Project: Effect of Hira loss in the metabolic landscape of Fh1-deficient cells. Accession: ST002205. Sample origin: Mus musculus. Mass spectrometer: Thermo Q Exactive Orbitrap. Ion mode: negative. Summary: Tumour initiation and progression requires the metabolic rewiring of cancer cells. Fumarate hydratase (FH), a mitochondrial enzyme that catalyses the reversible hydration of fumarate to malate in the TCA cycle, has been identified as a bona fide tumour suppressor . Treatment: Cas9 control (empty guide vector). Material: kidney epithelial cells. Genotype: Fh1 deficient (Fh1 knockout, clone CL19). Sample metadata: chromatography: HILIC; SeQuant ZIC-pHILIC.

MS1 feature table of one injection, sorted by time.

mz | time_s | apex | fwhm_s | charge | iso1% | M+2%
216.088 | 97 | 3.4e5 | 23 | - | - | -
191.020 | 97 | 3.3e5 | 15 | - | - | -
394.171 | 97 | 3.3e5 | 7 | - | - | -
329.125 | 97 | 2.9e5 | 20 | - | - | -
217.072 | 97 | 2.6e5 | 18 | - | - | -
283.083 | 97 | 2.2e5 | 15 | - | - | -
181.070 | 97 | 2.1e5 | 6 | - | - | -
172.062 | 97 | 2.0e5 | 20 | - | - | -
317.083 | 97 | 2.0e5 | 15 | - | - | -
99.056 | 97 | 1.6e5 | 24 | - | - | -
224.791 | 97 | 1.6e5 | 23 | - | - | -
205.065 | 97 | 1.5e5 | 7 | - | - | -
127.040 | 97 | 1.4e5 | 13 | - | - | -
202.073 | 97 | 1.4e5 | 3 | - | - | -
247.083 | 97 | 1.4e5 | 7 | - | - | -
136.071 | 97 | 1.3e5 | 5 | - | - | -
396.167 | 97 | 1.2e5 | 8 | - | - | -
229.072 | 98 | 7.0e5 | 22 | - | - | -
176.039 | 98 | 5.2e5 | 9 | - | - | -
201.088 | 98 | 2.3e5 | 5 | - | - | -
203.057 | 98 | 2.2e5 | 18 | - | - | -
125.900 | 98 | 2.2e5 | 9 | - | - | -
175.062 | 98 | 2.1e5 | 16 | - | - | -
255.088 | 98 | 2.0e5 | 14 | - | - | -
105.936 | 98 | 2.0e5 | 25 | - | - | -
187.109 | 98 | 1.8e5 | 13 | - | - | -
245.067 | 98 | 1.5e5 | 20 | - | - | -
134.865 | 98 | 1.2e5 | 29 | - | - | -
171.031 | 98 | 9.9e4 | 16 | - | - | -
165.020 | 99 | 5.7e5 | 30 | - | - | -
123.902 | 99 | 4.4e5 | 53 | - | - | -
409.109 | 99 | 3.7e5 | 22 | - | - | -
189.041 | 99 | 3.3e5 | 24 | - | - | -
88.040 | 99 | 3.3e5 | 5 | - | - | -
189.077 | 99 | 2.3e5 | 22 | - | - | -
326.125 | 99 | 1.6e5 | 12 | - | - | -
328.141 | 99 | 1.4e5 | 10 | - | - | -
118.918 | 99 | 1.4e5 | 27 | - | - | -
281.099 | 101 | 5.8e5 | 9 | - | - | -
322.078 | 101 | 2.6e5 | 9 | - | - | -
201.041 | 101 | 2.1e5 | 24 | - | - | -
146.083 | 101 | 1.7e5 | 8 | - | - | -
254.081 | 101 | 1.3e5 | 8 | - | - | -
105.019 | 101 | 1.1e5 | 3 | - | - | -
219.102 | 101 | 1.0e5 | 7 | - | - | -
78.959 | 101 | 9.7e4 | 13 | - | - | -
244.131 | 101 | 9.6e4 | 12 | - | - | -
807.561 | 101 | 8.5e4 | 13 | - | - | -
187.007 | 102 | 5.2e5 | 15 | - | - | -
129.033 | 102 | 1.1e5 | 30 | - | - | -
120.046 | 102 | 1.1e5 | 27 | - | - | -
485.141 | 102 | 1.0e5 | 16 | - | - | -
141.003 | 102 | 9.5e4 | 25 | - | - | -
133.052 | 102 | 8.9e4 | 29 | - | - | -
227.057 | 102 | 7.7e4 | 13 | - | - | -
188.065 | 102 | 6.6e4 | 8 | - | - | -
289.088 | 103 | 5.0e5 | 18 | 1 | 26 | -
143.916 | 103 | 1.7e5 | 22 | - | - | -
300.028 | 103 | 1.4e5 | 5 | - | - | -
94.993 | 103 | 1.4e5 | 17 | - | - | -
127.898 | 103 | 7.6e4 | 27 | - | - | -
353.050 | 104 | 5.6e5 | 13 | 1 | 24 | -
159.066 | 104 | 3.6e5 | 28 | - | - | -
216.060 | 104 | 1.3e5 | 23 | - | - | -
188.057 | 104 | 8.1e4 | 20 | - | - | -
228.052 | 104 | 7.3e4 | 22 | - | - | -
266.741 | 105 | 1.4e5 | 12 | - | - | -
268.740 | 105 | 1.3e5 | 10 | - | - | -
125.900 | 105 | 1.3e5 | 9 | - | - | -
145.014 | 105 | 1.2e5 | 23 | - | - | -
392.070 | 105 | 1.0e5 | 8 | - | - | -
107.934 | 105 | 9.8e4 | 29 | - | - | -
140.036 | 105 | 8.9e4 | 35 | - | - | -
93.001 | 105 | 8.7e4 | 29 | - | - | -
231.052 | 105 | 7.4e4 | 12 | - | - | -
105.961 | 106 | 5.3e5 | 15 | - | - | -
136.992 | 106 | 4.4e5 | 31 | - | - | -
192.034 | 106 | 2.6e5 | 8 | - | - | -
174.077 | 106 | 1.5e5 | 20 | - | - | -
144.067 | 106 | 1.3e5 | 20 | - | - | -
125.025 | 106 | 1.0e5 | 30 | - | - | -
79.956 | 106 | 1.0e5 | 21 | - | - | -
178.816 | 106 | 9.7e4 | 20 | - | - | -
155.083 | 106 | 8.7e4 | 16 | - | - | -
162.023 | 106 | 8.4e4 | 7 | - | - | -
244.091 | 106 | 7.6e4 | 21 | - | - | -
169.850 | 108 | 1.5e5 | 23 | - | - | -
203.104 | 108 | 1.4e5 | 8 | - | - | -
167.852 | 108 | 1.1e5 | 24 | - | - | -
166.047 | 108 | 9.9e4 | 22 | - | - | -
273.099 | 108 | 8.3e4 | 18 | - | - | -
185.094 | 108 | 6.8e4 | 50 | - | - | -
199.073 | 108 | 6.6e4 | 8 | - | - | -
213.056 | 109 | 4.9e5 | 22 | - | - | -
102.056 | 109 | 3.2e5 | 37 | - | - | -
308.058 | 109 | 1.2e5 | 21 | - | - | -
140.919 | 109 | 1.1e5 | 26 | - | - | -
167.054 | 109 | 1.1e5 | 12 | - | - | -
155.002 | 109 | 8.7e4 | 12 | - | - | -
90.971 | 109 | 8.0e4 | 8 | - | - | -
146.046 | 110 | 4.9e5 | 13 | - | - | -
130.051 | 110 | 3.0e5 | 13 | - | - | -
184.109 | 110 | 1.3e5 | 22 | - | - | -
127.051 | 110 | 1.2e5 | 29 | - | - | -
343.064 | 110 | 1.1e5 | 19 | - | - | -
116.035 | 110 | 8.8e4 | 28 | - | - | -
885.551 | 110 | 8.3e4 | 21 | - | - | -
230.076 | 110 | 8.0e4 | 15 | - | - | -
355.099 | 110 | 7.3e4 | 22 | - | - | -
204.088 | 110 | 6.8e4 | 14 | - | - | -
160.062 | 111 | 4.6e5 | 23 | - | - | -
164.036 | 111 | 2.9e5 | 25 | - | - | -
154.037 | 111 | 2.8e5 | 39 | - | - | -
700.530 | 111 | 8.2e4 | 17 | - | - | -
136.041 | 111 | 7.0e4 | 23 | - | - | -
118.051 | 112 | 6.3e5 | 22 | - | - | -
78.919 | 112 | 2.1e5 | 30 | - | - | -
125.900 | 112 | 1.3e5 | 5 | - | - | -
181.072 | 112 | 8.8e4 | 22 | - | - | -
126.905 | 112 | 8.3e4 | 44 | - | - | -
154.064 | 112 | 7.9e4 | 16 | - | - | -
214.060 | 113 | 8.9e4 | 16 | - | - | -
110.072 | 115 | 1.1e5 | 22 | - | - | -
198.861 | 115 | 7.5e4 | 15 | - | - | -
183.094 | 115 | 6.6e4 | 14 | - | - | -
80.917 | 116 | 2.0e5 | 43 | - | - | -
125.900 | 116 | 1.2e5 | 8 | - | - | -
203.002 | 116 | 8.5e4 | 21 | - | - | -
142.917 | 117 | 1.3e5 | 36 | - | - | -
358.050 | 117 | 7.8e4 | 15 | - | - | -
196.864 | 117 | 6.9e4 | 9 | - | - | -
217.083 | 119 | 8.0e5 | 22 | 1 | 13 | -
154.948 | 119 | 2.4e5 | 20 | - | - | -
173.958 | 119 | 1.5e5 | 20 | - | - | -
174.955 | 119 | 9.7e4 | 17 | - | - | -
232.925 | 119 | 9.5e4 | 22 | - | - | -
133.087 | 120 | 1.1e5 | 70 | - | - | -
207.103 | 121 | 1.7e5 | 133 | - | - | -
76.988 | 121 | 9.7e4 | 9 | - | - | -
141.924 | 123 | 8.4e4 | 26 | - | - | -
79.956 | 123 | 7.6e4 | 17 | - | - | -
357.049 | 126 | 5.2e5 | 38 | - | - | -
74.991 | 126 | 1.8e5 | 12 | - | - | -
75.025 | 126 | 1.4e5 | 14 | - | - | -
75.015 | 126 | 1.1e5 | 9 | - | - | -
75.001 | 126 | 7.0e4 | 6 | - | - | -
138.020 | 127 | 8.8e5 | 119 | - | - | -
77.013 | 127 | 5.5e5 | 7 | - | - | -
172.992 | 128 | 1.5e5 | 12 | - | - | -
125.900 | 128 | 8.7e4 | 19 | - | - | -
167.054 | 130 | 8.2e4 | 19 | - | - | -
166.041 | 130 | 7.5e4 | 55 | - | - | -
87.045 | 131 | 9.8e5 | 8 | - | - | -
77.013 | 131 | 5.4e5 | 28 | - | - | -
194.906 | 131 | 2.4e5 | 43 | - | - | -
108.996 | 132 | 3.1e5 | 30 | - | - | -
74.992 | 133 | 1.2e5 | 21 | - | - | -
171.020 | 133 | 7.0e4 | 7 | - | - | -
254.883 | 133 | 6.9e4 | 7 | - | - | -
98.949 | 137 | 2.5e5 | 7 | - | - | -
219.165 | 137 | 1.2e5 | 52 | - | - | -
252.885 | 137 | 7.2e4 | 17 | - | - | -
108.022 | 139 | 8.8e4 | 22 | - | - | -
75.011 | 140 | 4.3e5 | 12 | - | - | -
172.143 | 140 | 2.0e5 | 329 | - | - | -
93.019 | 140 | 9.1e4 | 106 | - | - | -
235.954 | 140 | 8.2e4 | 24 | - | - | -
188.987 | 141 | 4.8e5 | 6 | - | - | -
169.124 | 141 | 7.4e4 | 36 | - | - | -
139.023 | 141 | 7.3e4 | 76 | - | - | -
110.000 | 142 | 1.0e5 | 62 | - | - | -
241.051 | 142 | 8.1e4 | 12 | - | - | -
75.011 | 144 | 2.8e5 | 8 | - | - | -
219.171 | 144 | 2.2e5 | 55 | - | - | -
264.161 | 144 | 7.8e4 | 32 | - | - | -
177.092 | 145 | 1.2e5 | 41 | - | - | -
356.172 | 145 | 1.1e5 | 25 | - | - | -
279.234 | 145 | 8.9e4 | 20 | - | - | -
281.249 | 146 | 6.6e5 | 25 | 1 | 21 | -
164.083 | 146 | 1.7e5 | 22 | - | - | -
461.161 | 146 | 1.5e5 | 43 | - | - | -
199.134 | 146 | 7.6e4 | 37 | - | - | -
160.077 | 146 | 7.0e4 | 16 | - | - | -
294.180 | 147 | 2.0e5 | 49 | - | - | -
240.096 | 147 | 7.4e4 | 14 | - | - | -
241.218 | 147 | 7.1e4 | 26 | - | - | -
444.200 | 148 | 5.8e5 | 21 | 1 | 23 | -
141.067 | 148 | 2.5e5 | 22 | - | - | -
307.167 | 148 | 2.2e5 | 42 | - | - | -
189.132 | 148 | 1.9e5 | 21 | - | - | -
86.025 | 148 | 1.7e5 | 100 | - | - | -
297.244 | 148 | 1.1e5 | 14 | - | - | -
185.119 | 148 | 8.2e4 | 26 | - | - | -
760.515 | 148 | 8.1e4 | 34 | - | - | -
99.020 | 148 | 7.0e4 | 25 | - | - | -
283.265 | 149 | 5.5e5 | 26 | 1 | 21 | -
171.103 | 149 | 3.9e5 | 16 | - | - | -
86.000 | 149 | 2.2e5 | 23 | - | - | -
418.188 | 149 | 1.6e5 | 19 | 1 | 29 | -
314.141 | 149 | 1.1e5 | 27 | - | - | -
85.004 | 149 | 9.5e4 | 42 | - | - | -
801.578 | 149 | 8.2e4 | 11 | - | - | -
828.577 | 149 | 7.4e4 | 25 | - | - | -
856.609 | 149 | 7.2e4 | 16 | - | - | -
283.119 | 149 | 6.9e4 | 12 | - | - | -
138.020 | 151 | 9.4e5 | 64 | - | - | -
135.971 | 151 | 7.4e5 | 8 | - | - | -
109.041 | 151 | 3.1e5 | 27 | - | - | -
158.127 | 151 | 2.7e5 | 328 | - | - | -
137.025 | 151 | 2.3e5 | 7 | - | - | -
262.145 | 151 | 1.7e5 | 35 | - | - | -
761.548 | 151 | 1.5e5 | 9 | - | - | -
424.210 | 151 | 1.4e5 | 12 | - | - | -
93.009 | 151 | 1.2e5 | 57 | - | - | -
133.066 | 151 | 1.1e5 | 25 | - | - | -
199.007 | 151 | 9.5e4 | 7 | - | - | -
361.261 | 151 | 9.4e4 | 19 | - | - | -
92.025 | 151 | 8.5e4 | 26 | - | - | -
196.025 | 151 | 8.3e4 | 12 | - | - | -
167.837 | 151 | 6.8e4 | 6 | - | - | -
120.057 | 151 | 6.8e4 | 6 | - | - | -
794.555 | 152 | 2.8e5 | 18 | 1 | 45 | -
83.025 | 152 | 2.6e5 | 10 | - | - | -
449.179 | 152 | 1.9e5 | 8 | - | - | -
105.990 | 152 | 1.4e5 | 28 | - | - | -
750.549 | 152 | 1.2e5 | 9 | - | - | -
735.532 | 152 | 1.2e5 | 6 | - | - | -
235.122 | 152 | 1.1e5 | 20 | - | - | -
830.592 | 152 | 1.1e5 | 20 | 1 | 65 | -
163.040 | 152 | 1.0e5 | 7 | - | - | -
339.201 | 152 | 9.8e4 | 14 | - | - | -
398.183 | 152 | 9.2e4 | 8 | - | - | -
673.483 | 152 | 9.0e4 | 8 | - | - | -
185.997 | 152 | 8.1e4 | 6 | - | - | -
492.347 | 152 | 7.9e4 | 7 | - | - | -
616.473 | 152 | 7.7e4 | 8 | - | - | -
347.151 | 152 | 7.7e4 | 11 | - | - | -
848.604 | 153 | 9.1e5 | 13 | 1 | 54 | -
386.183 | 153 | 8.5e5 | 9 | - | - | -
269.104 | 153 | 7.7e5 | 12 | 1 | 14 | -
806.593 | 153 | 7.1e5 | 9 | 1 | 40 | 13
114.936 | 153 | 6.0e5 | 6 | - | - | -
210.077 | 153 | 5.1e5 | 8 | - | - | -
239.093 | 153 | 4.9e5 | 18 | - | - | -
116.929 | 153 | 4.8e5 | 51 | - | - | -
152.072 | 153 | 4.7e5 | 6 | - | - | -
328.156 | 153 | 4.0e5 | 28 | 1 | 24 | -
194.119 | 153 | 3.6e5 | 10 | - | - | -
342.135 | 153 | 3.2e5 | 18 | - | - | -
325.157 | 153 | 2.7e5 | 19 | 1 | 27 | -
116.935 | 153 | 2.5e5 | 8 | - | - | -
275.093 | 153 | 2.4e5 | 16 | - | - | -
311.170 | 153 | 2.4e5 | 19 | - | - | -
325.185 | 153 | 2.2e5 | 19 | - | - | -
317.140 | 153 | 2.0e5 | 19 | - | - | -
874.620 | 153 | 2.0e5 | 11 | 1 | 47 | -
130.931 | 153 | 1.8e5 | 7 | - | - | -
198.955 | 153 | 1.7e5 | 9 | - | - | -
779.565 | 153 | 1.4e5 | 12 | - | - | -
255.088 | 153 | 1.4e5 | 13 | - | - | -
336.147 | 153 | 1.1e5 | 15 | - | - | -
135.945 | 153 | 1.1e5 | 13 | - | - | -
267.110 | 153 | 1.0e5 | 22 | - | - | -
749.544 | 153 | 1.0e5 | 9 | - | - | -
277.145 | 153 | 8.9e4 | 16 | - | - | -
175.098 | 153 | 8.8e4 | 6 | - | - | -
80.012 | 153 | 8.2e4 | 58 | - | - | -
873.608 | 153 | 7.1e4 | 11 | - | - | -
91.178 | 153 | 6.6e4 | 14 | - | - | -
436.284 | 154 | 9.5e5 | 6 | - | - | -
227.093 | 154 | 9.3e5 | 6 | - | - | -
242.177 | 154 | 6.8e5 | 6 | - | - | -
252.136 | 154 | 6.5e5 | 6 | - | - | -
584.359 | 154 | 6.4e5 | 5 | - | - | -
582.343 | 154 | 6.3e5 | 5 | - | - | -
265.149 | 154 | 6.0e5 | 40 | 1 | 13 | -
480.311 | 154 | 4.5e5 | 5 | - | - | -
193.051 | 154 | 3.8e5 | 5 | - | - | -
464.315 | 154 | 3.6e5 | 5 | - | - | -
205.051 | 154 | 2.0e5 | 8 | - | - | -
317.125 | 154 | 1.8e5 | 7 | - | - | -
385.151 | 154 | 1.8e5 | 5 | - | - | -
258.114 | 154 | 1.6e5 | 17 | - | - | -
270.099 | 154 | 1.6e5 | 19 | - | - | -
397.199 | 154 | 1.6e5 | 7 | - | - | -
250.037 | 154 | 1.5e5 | 54 | - | - | -
100.041 | 154 | 1.3e5 | 52 | - | - | -
326.125 | 154 | 1.2e5 | 12 | - | - | -
297.154 | 154 | 1.2e5 | 20 | - | - | -
181.087 | 154 | 1.1e5 | 15 | - | - | -
194.083 | 154 | 1.1e5 | 36 | - | - | -
208.098 | 154 | 1.0e5 | 15 | - | - | -
196.062 | 154 | 1.0e5 | 14 | - | - | -
788.546 | 154 | 8.4e4 | 34 | - | - | -
134.865 | 154 | 7.5e4 | 14 | - | - | -
121.041 | 155 | 9.8e5 | 3 | - | - | -
153.072 | 155 | 9.3e5 | 3 | - | - | -
173.046 | 155 | 8.3e5 | 71 | - | - | -
185.046 | 155 | 8.2e5 | 13 | - | - | -
224.093 | 155 | 7.6e5 | 5 | - | - | -
243.088 | 155 | 7.2e5 | 3 | - | - | -
110.025 | 155 | 7.1e5 | 3 | - | - | -
134.048 | 155 | 6.9e5 | 3 | - | - | -
254.104 | 155 | 6.7e5 | 5 | - | - | -
597.306 | 155 | 6.7e5 | 5 | - | - | -
106.041 | 155 | 5.9e5 | 10 | - | - | -
260.130 | 155 | 5.7e5 | 5 | - | - | -
143.072 | 155 | 5.7e5 | 6 | - | - | -
117.056 | 155 | 5.7e5 | 7 | - | - | -
170.082 | 155 | 5.4e5 | 5 | - | - | -
99.056 | 155 | 5.4e5 | 6 | - | - | -
157.087 | 155 | 5.2e5 | 6 | - | - | -
159.066 | 155 | 4.7e5 | 13 | - | - | -
187.061 | 155 | 4.5e5 | 70 | - | - | -
123.057 | 155 | 4.3e5 | 6 | - | - | -
344.151 | 155 | 4.2e5 | 6 | - | - | -
111.045 | 155 | 4.1e5 | 5 | - | - | -
125.900 | 155 | 4.0e5 | 6 | - | - | -
159.103 | 155 | 4.0e5 | 7 | - | - | -
215.093 | 155 | 3.5e5 | 6 | - | - | -
619.290 | 155 | 3.3e5 | 5 | - | - | -
240.088 | 155 | 3.1e5 | 5 | - | - | -
132.868 | 155 | 2.7e5 | 12 | - | - | -
210.114 | 155 | 2.7e5 | 15 | - | - | -
99.009 | 155 | 1.7e5 | 9 | - | - | -
245.104 | 155 | 1.6e5 | 5 | - | - | -
79.955 | 155 | 1.6e5 | 6 | - | - | -
187.098 | 155 | 1.5e5 | 6 | - | - | -
79.956 | 155 | 1.4e5 | 14 | - | - | -
173.082 | 155 | 1.4e5 | 12 | - | - | -
134.036 | 155 | 1.3e5 | 8 | - | - | -
247.138 | 155 | 1.2e5 | 27 | - | - | -
125.061 | 155 | 1.0e5 | 13 | - | - | -
125.036 | 155 | 1.0e5 | 16 | - | - | -
95.025 | 155 | 9.0e4 | 47 | - | - | -
123.045 | 155 | 7.4e4 | 16 | - | - | -
88.004 | 155 | 7.3e4 | 22 | - | - | -
85.029 | 156 | 7.6e5 | 10 | - | - | -
123.902 | 156 | 6.7e5 | 14 | - | - | -
156.067 | 156 | 6.0e5 | 6 | - | - | -
201.077 | 156 | 5.1e5 | 5 | - | - | -
107.036 | 156 | 2.3e5 | 7 | - | - | -
242.104 | 156 | 2.3e5 | 5 | - | - | -
105.936 | 156 | 2.3e5 | 38 | - | - | -
504.192 | 156 | 2.1e5 | 5 | - | - | -
181.071 | 156 | 2.0e5 | 9 | - | - | -
114.020 | 156 | 1.8e5 | 42 | - | - | -
164.036 | 156 | 1.8e5 | 29 | - | - | -
132.057 | 156 | 1.1e5 | 13 | - | - | -
127.898 | 156 | 1.0e5 | 13 | - | - | -
138.056 | 156 | 1.0e5 | 10 | - | - | -
192.034 | 158 | 6.0e5 | 6 | - | - | -
357.048 | 158 | 5.9e5 | 5 | - | - | -
217.120 | 158 | 4.0e5 | 7 | - | - | -
137.036 | 158 | 2.6e5 | 7 | - | - | -
136.041 | 158 | 2.0e5 | 7 | - | - | -
127.040 | 158 | 1.4e5 | 20 | - | - | -
191.083 | 158 | 1.4e5 | 5 | - | - | -
217.072 | 158 | 9.6e4 | 5 | - | - | -
503.208 | 158 | 9.1e4 | 7 | - | - | -
176.818 | 158 | 8.7e4 | 45 | - | - | -
167.054 | 158 | 8.6e4 | 29 | - | - | -
186.077 | 158 | 7.2e4 | 44 | - | - | -
282.099 | 158 | 6.7e4 | 12 | - | - | -
154.051 | 158 | 6.6e4 | 25 | - | - | -
133.992 | 159 | 4.9e5 | 6 | - | - | -
352.157 | 159 | 3.8e5 | 5 | - | - | -
145.014 | 159 | 1.4e5 | 9 | - | - | -
150.056 | 160 | 4.4e5 | 7 | - | - | -
345.127 | 160 | 3.2e5 | 5 | - | - | -
201.088 | 160 | 2.1e5 | 6 | - | - | -
162.023 | 160 | 1.9e5 | 6 | - | - | -
125.899 | 160 | 9.7e4 | 14 | - | - | -
194.046 | 160 | 8.1e4 | 6 | - | - | -
102.038 | 160 | 7.6e4 | 62 | - | - | -
338.173 | 160 | 7.2e4 | 5 | - | - | -
103.040 | 161 | 1.5e5 | 8 | - | - | -
426.287 | 161 | 1.2e5 | 13 | - | - | -
110.072 | 161 | 1.1e5 | 23 | - | - | -
297.110 | 161 | 7.9e4 | 6 | - | - | -
127.052 | 161 | 6.7e4 | 69 | - | - | -
159.030 | 162 | 2.7e5 | 46 | - | - | -
118.051 | 162 | 2.0e5 | 29 | - | - | -
80.917 | 162 | 2.0e5 | 17 | - | - | -
107.934 | 162 | 9.6e4 | 21 | - | - | -
241.051 | 162 | 7.5e4 | 5 | - | - | -
136.992 | 163 | 5.7e5 | 69 | - | - | -
204.067 | 165 | 1.7e5 | 7 | - | - | -
141.056 | 165 | 7.5e4 | 32 | - | - | -
172.958 | 168 | 8.5e5 | 43 | - | - | -
160.062 | 168 | 5.8e5 | 11 | 1 | 7 | -
206.047 | 168 | 2.6e5 | 70 | - | - | -
252.088 | 168 | 2.1e5 | 9 | - | - | -
154.948 | 168 | 1.8e5 | 38 | - | - | -
173.958 | 168 | 1.1e5 | 12 | - | - | -
219.165 | 168 | 9.0e4 | 20 | - | - | -
166.047 | 168 | 7.4e4 | 19 | - | - | -
186.041 | 168 | 6.9e4 | 11 | - | - | -
128.942 | 169 | 1.4e5 | 8 | - | - | -
236.060 | 169 | 9.2e4 | 7 | - | - | -
